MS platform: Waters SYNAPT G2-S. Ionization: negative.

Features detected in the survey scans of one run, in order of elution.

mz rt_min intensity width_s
389.211 6.86 2.1e3 58
331.173 6.92 6.6e6 12
495.215 6.92 1.2e5 17
378.096 6.92 4.5e4 32
313.162 6.92 2.2e4 17
509.266 6.92 1.5e4 34
302.140 6.92 9.4e3 17
271.153 6.92 8.4e3 29
511.209 6.92 7.0e3 17
497.194 6.92 4.3e3 13
213.148 6.92 3.1e3 24
319.187 6.92 2.1e3 29
252.570 6.92 2.0e3 25
367.154 7.01 1.7e6 13
511.282 7.01 3.9e5 17
417.206 7.01 1.6e5 17
624.326 7.01 7.6e4 22
497.266 7.01 5.9e4 22
345.151 7.01 2.4e4 17
491.220 7.01 2.3e4 22
513.260 7.01 1.5e4 17
461.231 7.01 1.3e4 17
439.188 7.01 1.1e4 17
441.205 7.01 1.1e4 17
232.057 7.01 3.6e3 25
405.243 7.01 3.5e3 25
447.288 7.01 2.2e3 20
528.254 7.07 3.8e5 13
443.148 7.07 5.7e4 12
448.299 7.07 4.9e4 17
399.157 7.07 3.9e4 17
551.238 7.07 1.5e4 17
469.218 7.07 1.4e4 20
391.191 7.07 8.5e3 20
627.361 7.07 7.5e3 17
433.236 7.07 5.1e3 20
465.240 7.15 7.2e5 12
533.225 7.15 3.9e4 12
455.219 7.15 3.3e4 16
287.608 7.15 2.2e4 20
241.142 7.15 7.5e3 24
509.229 7.15 7.0e3 25
288.614 7.15 6.5e3 32
539.237 7.15 5.5e3 29
491.313 7.15 5.5e3 16
469.200 7.15 3.4e3 29
463.246 7.15 3.4e3 16
443.220 7.15 3.1e3 29
239.074 7.15 2.0e3 20
487.245 7.21 1.7e4 17
238.075 7.21 1.6e4 29
280.618 7.21 9.1e3 29
565.289 7.21 8.0e3 17
592.335 7.21 6.4e3 20
493.233 7.21 5.8e3 17
499.280 7.21 4.6e3 17
304.154 7.21 4.5e3 17
381.149 7.26 1.1e6 12
369.168 7.26 4.8e5 12
193.033 7.26 3.0e5 15
471.233 7.26 2.9e5 15
175.023 7.26 1.5e5 15
113.024 7.26 1.1e5 15
245.064 7.26 9.1e3 29
103.003 7.26 8.8e3 29
157.013 7.26 4.5e3 17
349.196 7.26 3.3e3 15
419.257 7.26 2.4e3 24
446.283 7.35 6.2e4 25
489.261 7.35 2.4e4 17
183.138 7.35 2.1e4 33
510.242 7.35 1.8e4 12
607.335 7.35 8.1e3 20
333.187 7.35 7.8e3 20
410.193 7.35 6.8e3 17
608.336 7.35 5.9e3 17
251.125 7.35 3.0e3 24
419.221 7.40 5.5e4 13
441.204 7.40 1.1e4 21
491.312 7.40 9.5e3 21
431.220 7.40 5.6e3 17
505.197 7.40 2.9e3 20
351.158 7.40 2.6e3 37
433.273 7.40 2.3e3 25
255.157 7.40 2.2e3 25
467.219 7.40 2.0e3 20
224.060 7.48 3.3e4 32
567.306 7.48 2.8e4 12
347.166 7.48 5.5e3 17
243.158 7.48 4.7e3 21
225.059 7.48 4.6e3 28
471.252 7.48 3.4e3 17
461.267 7.48 3.3e3 17
481.234 7.48 3.0e3 17
463.281 7.48 2.5e3 21
489.204 7.48 2.2e3 17
512.259 7.54 2.0e5 12
495.251 7.54 3.0e4 17
395.201 7.54 2.0e4 17
335.182 7.54 1.3e4 20
411.196 7.54 9.8e3 20
535.244 7.54 9.2e3 20
563.236 7.54 3.3e3 24
463.187 7.54 2.5e3 20
414.216 7.54 2.4e3 35
453.203 7.54 2.1e3 49
369.168 7.62 1.1e4 15
425.193 7.62 8.6e3 24
507.214 7.68 5.7e3 23
373.180 7.68 2.0e3 20
267.121 7.74 1.0e4 20
223.132 7.74 3.0e3 20
481.271 7.87 8.6e3 16
361.218 7.87 3.1e3 20
325.180 7.95 2.0e4 28
279.611 7.95 8.3e3 32
385.217 7.95 3.2e3 16
397.217 8.01 1.4e4 13
411.195 8.01 1.1e4 16
293.176 8.01 7.8e3 20
600.215 8.01 2.1e3 40
288.616 8.09 2.9e4 44
375.233 8.09 7.1e3 15
289.616 8.09 4.9e3 40
447.231 8.21 1.4e4 12
455.240 8.28 6.8e3 16
449.247 8.42 1.2e5 16
265.145 8.42 2.5e3 88
299.255 9.22 9.4e3 16
116.928 9.55 1.6e4 169
117.928 9.55 2.2e3 60
339.195 9.61 8.4e3 53
274.882 9.61 2.0e3 60
134.894 9.83 3.3e3 264
200.857 9.96 2.3e3 96
238.833 9.96 2.2e3 60
144.923 10.02 3.9e3 112
355.153 10.16 3.7e4 13
265.145 10.35 1.2e4 31
100.933 10.49 6.1e3 188
297.149 10.55 5.1e3 51
409.304 10.76 4.6e3 20
383.184 10.82 5.9e3 16
321.169 12.49 2.2e3 36
309.170 13.15 2.0e3 28
311.164 13.22 2.5e4 32
248.958 13.28 2.6e4 20
112.985 13.28 2.4e4 20
316.944 13.28 2.0e4 24
180.972 13.28 9.7e3 20
416.875 13.28 3.0e3 15
568.819 13.28 2.8e3 15
348.890 13.28 2.5e3 15
306.915 13.28 2.1e3 60
146.961 13.48 3.3e3 28
320.882 13.48 2.6e3 12
132.867 13.48 2.5e3 16
134.864 13.48 2.4e3 16
116.928 13.56 3.1e4 16
160.841 13.56 2.3e4 16
288.616 13.56 1.6e4 16
224.060 13.56 7.4e3 20
279.611 13.56 4.1e3 16
238.075 13.56 4.1e3 20
117.929 13.56 3.6e3 16
125.873 13.56 3.4e3 13
280.618 13.62 2.0e3 20
145.930 13.75 1.8e4 31
235.924 13.75 8.1e3 39
352.848 13.75 7.9e3 24
101.941 13.75 5.9e3 36
420.833 13.75 3.7e3 33
195.912 13.75 3.6e3 43
262.855 13.75 2.3e3 28
356.825 13.75 2.0e3 36
151.923 13.81 3.0e3 48
